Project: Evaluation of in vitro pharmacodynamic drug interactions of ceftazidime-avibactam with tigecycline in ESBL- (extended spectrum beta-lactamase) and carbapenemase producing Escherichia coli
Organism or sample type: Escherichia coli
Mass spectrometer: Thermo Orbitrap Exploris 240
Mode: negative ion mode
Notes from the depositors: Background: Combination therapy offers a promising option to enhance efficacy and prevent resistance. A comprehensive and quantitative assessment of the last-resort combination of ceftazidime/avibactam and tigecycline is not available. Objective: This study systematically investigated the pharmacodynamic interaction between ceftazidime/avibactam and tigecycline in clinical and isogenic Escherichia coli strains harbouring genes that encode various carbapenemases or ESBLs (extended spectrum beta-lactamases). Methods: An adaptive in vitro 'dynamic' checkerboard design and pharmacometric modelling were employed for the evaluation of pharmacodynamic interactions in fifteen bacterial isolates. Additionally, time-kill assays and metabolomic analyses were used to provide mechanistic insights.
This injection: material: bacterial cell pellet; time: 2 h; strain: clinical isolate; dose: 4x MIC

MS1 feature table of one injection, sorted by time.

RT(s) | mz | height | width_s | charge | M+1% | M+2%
941 | 89.025 | 3.4e5 | 4 | - | - | -
942 | 134.895 | 2.3e5 | 4 | - | - | -
943 | 194.906 | 1.4e6 | 3 | - | - | -
945 | 432.559 | 7.1e5 | 21 | 2 | 30 | -
945 | 524.626 | 6.0e5 | 6 | 2 | 37 | -
946 | 194.906 | 1.6e6 | 4 | - | - | -
946 | 83.025 | 4.9e5 | 28 | - | - | -
946 | 65.015 | 2.0e5 | 53 | - | - | -
947 | 134.895 | 2.8e5 | 8 | - | - | -
948 | 165.019 | 3.6e5 | 8 | - | - | -
948 | 89.024 | 3.5e5 | 6 | - | - | -
949 | 61.018 | 1.8e6 | 3 | - | - | -
949 | 205.035 | 1.3e5 | 14 | 1 | 11 | -
950 | 668.165 | 4.4e5 | 5 | 3 | 71 | -
950 | 194.906 | 1.4e6 | 3 | - | - | -
950 | 220.971 | 2.1e5 | 23 | - | - | -
951 | 141.017 | 1.7e6 | 5 | - | - | -
951 | 222.968 | 7.7e4 | 23 | - | - | -
952 | 165.019 | 3.8e5 | 9 | - | - | -
953 | 73.030 | 4.5e5 | 19 | - | - | -
953 | 247.990 | 9.3e4 | 69 | - | - | -
954 | 61.018 | 1.9e6 | 2 | - | - | -
954 | 172.958 | 5.5e5 | 4 | - | - | -
955 | 278.001 | 2.3e5 | 164 | - | - | -
955 | 252.979 | 1.9e5 | 158 | - | - | -
955 | 355.978 | 1.1e5 | 135 | - | - | -
955 | 61.018 | 2.0e6 | 3 | - | - | -
956 | 141.017 | 1.7e6 | 2 | - | - | -
956 | 250.982 | 4.5e5 | 161 | - | - | -
957 | 521.983 | 7.9e4 | 16 | 1 | 16 | -
959 | 134.895 | 2.0e5 | 3 | - | - | -
959 | 61.018 | 1.9e6 | 4 | - | - | -
959 | 141.017 | 1.8e6 | 17 | - | - | -
960 | 146.966 | 2.6e5 | 13 | - | - | -
960 | 224.804 | 2.0e5 | 18 | - | - | -
960 | 328.959 | 9.4e4 | 125 | - | - | -
960 | 226.802 | 1.0e5 | 16 | - | - | -
962 | 89.024 | 4.1e5 | 20 | - | - | -
964 | 194.906 | 1.5e6 | 7 | - | - | -
964 | 172.958 | 6.3e5 | 9 | - | - | -
966 | 146.966 | 2.8e5 | 52 | - | - | -
967 | 165.020 | 3.5e5 | 5 | - | - | -
968 | 116.929 | 4.3e5 | 68 | - | - | -
970 | 126.905 | 8.4e5 | 29 | - | - | -
970 | 165.019 | 3.9e5 | 5 | 1 | 11 | -
972 | 172.958 | 6.5e5 | 4 | - | - | -
972 | 73.030 | 4.3e5 | 9 | - | - | -
973 | 61.018 | 1.9e6 | 17 | - | - | -
975 | 194.906 | 2.0e6 | 11 | - | - | -
975 | 134.895 | 2.6e5 | 3 | - | - | -
975 | 338.989 | 9.1e4 | 14 | - | - | -
976 | 61.018 | 1.9e6 | 2 | - | - | -
978 | 133.014 | 1.4e6 | 93 | - | - | -
978 | 116.929 | 4.9e5 | 10 | - | - | -
979 | 126.905 | 8.3e5 | 61 | - | - | -
979 | 134.895 | 2.6e5 | 3 | - | - | -
979 | 535.586 | 8.0e4 | 21 | 1 | 17 | -
980 | 172.958 | 7.0e5 | 9 | - | - | -
980 | 179.038 | 1.5e5 | 14 | - | - | -
981 | 116.929 | 5.5e5 | 3 | - | - | -
981 | 89.024 | 4.1e5 | 29 | - | - | -
981 | 65.015 | 1.7e5 | 16 | - | - | -
982 | 61.018 | 1.9e6 | 10 | - | - | -
983 | 73.030 | 4.2e5 | 5 | - | - | -
983 | 535.085 | 2.2e5 | 22 | 1 | 18 | -
983 | 96.970 | 2.0e5 | 107 | - | - | -
984 | 210.932 | 3.4e5 | 201 | - | - | -
984 | 179.038 | 1.5e5 | 6 | - | - | -
985 | 272.883 | 6.1e5 | 106 | - | - | -
985 | 134.895 | 2.7e5 | 9 | - | - | -
985 | 391.909 | 8.3e4 | 138 | - | - | -
985 | 208.935 | 8.4e5 | 201 | - | - | -
986 | 172.958 | 7.3e5 | 6 | - | - | -
986 | 116.929 | 6.0e5 | 6 | - | - | -
986 | 73.030 | 4.2e5 | 3 | - | - | -
986 | 288.909 | 1.7e5 | 140 | - | - | -
986 | 273.883 | 1.2e5 | 110 | - | - | -
988 | 61.018 | 1.8e6 | 2 | - | - | -
988 | 83.025 | 4.7e5 | 25 | - | - | -
989 | 61.018 | 1.9e6 | 2 | - | - | -
989 | 286.912 | 4.2e5 | 137 | - | - | -
990 | 61.018 | 1.8e6 | 2 | - | - | -
990 | 73.030 | 4.6e5 | 10 | - | - | -
990 | 209.934 | 9.0e4 | 160 | - | - | -
992 | 83.025 | 5.1e5 | 14 | - | - | -
992 | 232.925 | 3.0e5 | 143 | - | - | -
992 | 91.030 | 1.1e5 | 71 | - | - | -
993 | 61.018 | 1.9e6 | 3 | - | - | -
993 | 191.020 | 2.1e5 | 67 | - | - | -
996 | 116.929 | 6.3e5 | 11 | - | - | -
997 | 313.931 | 3.9e5 | 145 | - | - | -
997 | 350.861 | 1.1e5 | 63 | - | - | -
1000 | 172.958 | 8.3e5 | 13 | - | - | -
1000 | 73.030 | 4.5e5 | 4 | - | - | -
1000 | 314.931 | 1.3e5 | 140 | 1 | 7 | -
1001 | 116.929 | 6.3e5 | 5 | - | - | -
1002 | 61.018 | 1.9e6 | 3 | - | - | -
1003 | 61.018 | 1.8e6 | 3 | - | - | -
1003 | 172.958 | 8.0e5 | 3 | - | - | -
1003 | 73.030 | 4.6e5 | 8 | - | - | -
